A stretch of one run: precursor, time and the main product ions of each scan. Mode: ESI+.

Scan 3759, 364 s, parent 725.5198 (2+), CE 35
(133.0855, 44)
(151.8444, 5)
(153.1761, 5)
(171.5418, 5)
(173.4615, 100)
(177.1119, 22)
(196.3330, 5)
(209.0613, 5)
(213.1926, 6)
(221.1378, 8)
(221.6393, 9)
(253.5876, 6)
(323.0907, 6)
(336.6334, 5)
(356.7942, 7)
(373.7197, 8)
(417.1068, 6)
(614.8321, 7)
(718.0088, 7)
(727.5474, 7)
(1151.6710, 7)

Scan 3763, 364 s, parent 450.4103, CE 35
(73.0278, 2)
(74.0961, 3)
(85.1010, 4)
(212.9535, 2)
(223.9785, 2)
(411.2704, 2)
(450.4093, 100)

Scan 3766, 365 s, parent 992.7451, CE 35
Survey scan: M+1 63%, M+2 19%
(117.0333, 54)
(130.9625, 54)
(133.0857, 100)
(267.1276, 75)
(282.7499, 86)
(319.9311, 80)
(496.0153, 90)
(863.7034, 93)

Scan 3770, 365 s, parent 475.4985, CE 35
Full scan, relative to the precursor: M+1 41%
(87.9795, 3)
(117.1381, 3)
(216.9292, 4)
(440.7790, 3)
(475.4984, 100)

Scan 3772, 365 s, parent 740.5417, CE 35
(89.0593, 12)
(92.0049, 10)
(93.1265, 10)
(98.0123, 10)
(116.1013, 13)
(141.8581, 16)
(164.1519, 15)
(169.9174, 16)
(170.8406, 14)
(182.8335, 15)
(301.0901, 22)
(442.8542, 17)
(552.5061, 97)
(558.4851, 100)
(682.4772, 88)

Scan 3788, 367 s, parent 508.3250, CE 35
(71.0853, 31)
(74.0963, 30)
(89.0595, 100)
(133.0855, 91)
(299.2953, 28)
(305.3419, 28)
(346.3413, 31)
(403.2455, 29)
(491.4314, 46)

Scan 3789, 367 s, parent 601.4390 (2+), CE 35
(115.1983, 9)
(118.6201, 8)
(126.8112, 10)
(133.0854, 60)
(134.0891, 13)
(135.0900, 9)
(159.7461, 11)
(173.4582, 100)
(177.1118, 22)
(180.9164, 12)
(199.1254, 17)
(204.4492, 12)
(232.4024, 12)
(416.2572, 14)
(417.2592, 24)
(436.4733, 14)
(571.9174, 15)
(593.9394, 13)
(603.4089, 20)
(603.4947, 14)
(603.5542, 13)
(883.6487, 13)
(928.4318, 15)
(1075.5551, 15)

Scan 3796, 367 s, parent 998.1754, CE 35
(111.9685, 54)
(120.8424, 57)
(126.0815, 61)
(164.0922, 81)
(389.8524, 83)
(413.7617, 89)
(449.6740, 80)
(746.3818, 100)

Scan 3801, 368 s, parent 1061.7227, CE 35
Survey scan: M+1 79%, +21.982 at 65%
(120.0804, 11)
(182.8221, 7)
(190.0872, 6)
(192.8150, 8)
(207.1123, 8)
(213.0008, 7)
(318.1439, 11)
(348.0742, 7)
(403.2323, 10)
(417.1829, 8)
(419.6803, 7)
(431.2277, 9)
(531.3970, 9)
(578.2953, 32)
(596.3066, 100)
(770.6790, 8)

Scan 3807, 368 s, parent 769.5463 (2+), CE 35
(131.0699, 11)
(133.0855, 100)
(134.0889, 8)
(173.4577, 46)
(173.4673, 15)
(177.1116, 48)
(199.1250, 8)
(207.6380, 8)
(221.1381, 26)
(229.6512, 9)
(273.6765, 9)
(309.1905, 7)
(341.3409, 14)
(342.3448, 7)
(385.3677, 7)
(397.2445, 7)
(509.2982, 7)
(761.0322, 12)
(761.5300, 17)
(769.5457, 18)
(916.5656, 9)
(961.5926, 7)
(1004.6094, 8)
(1048.6541, 8)
(1080.8075, 9)
(1125.8158, 7)
(1168.8411, 7)
(1300.9225, 7)

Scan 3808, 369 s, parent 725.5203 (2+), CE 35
(133.0855, 100)
(134.0889, 12)
(147.3288, 9)
(147.3389, 12)
(147.3472, 11)
(147.3577, 30)
(147.3684, 17)
(173.4544, 14)
(173.4636, 61)
(175.0963, 11)
(177.1117, 68)
(178.1151, 12)
(199.1251, 15)
(221.1379, 30)
(309.1909, 13)
(341.3422, 11)
(342.3418, 13)
(461.3899, 10)
(591.3593, 12)
(607.9736, 11)
(717.5070, 21)
(838.9528, 12)
(875.6680, 10)
(960.5962, 11)
(965.0760, 11)
(992.9188, 11)
(1081.7825, 11)
(1140.8877, 12)

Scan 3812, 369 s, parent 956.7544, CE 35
(100.0459, 2)
(105.9587, 2)
(118.0149, 2)
(145.1629, 3)
(224.7427, 4)
(372.7590, 3)
(628.4503, 5)
(956.7519, 100)

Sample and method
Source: Homo sapiens
Mass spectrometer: Obitrap ID-X Tribrid
Time: 219 days post-mortem
Material: tibial bone
Method: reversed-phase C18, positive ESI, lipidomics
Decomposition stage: Skeletonised
Clinical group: deceased body donor
Study: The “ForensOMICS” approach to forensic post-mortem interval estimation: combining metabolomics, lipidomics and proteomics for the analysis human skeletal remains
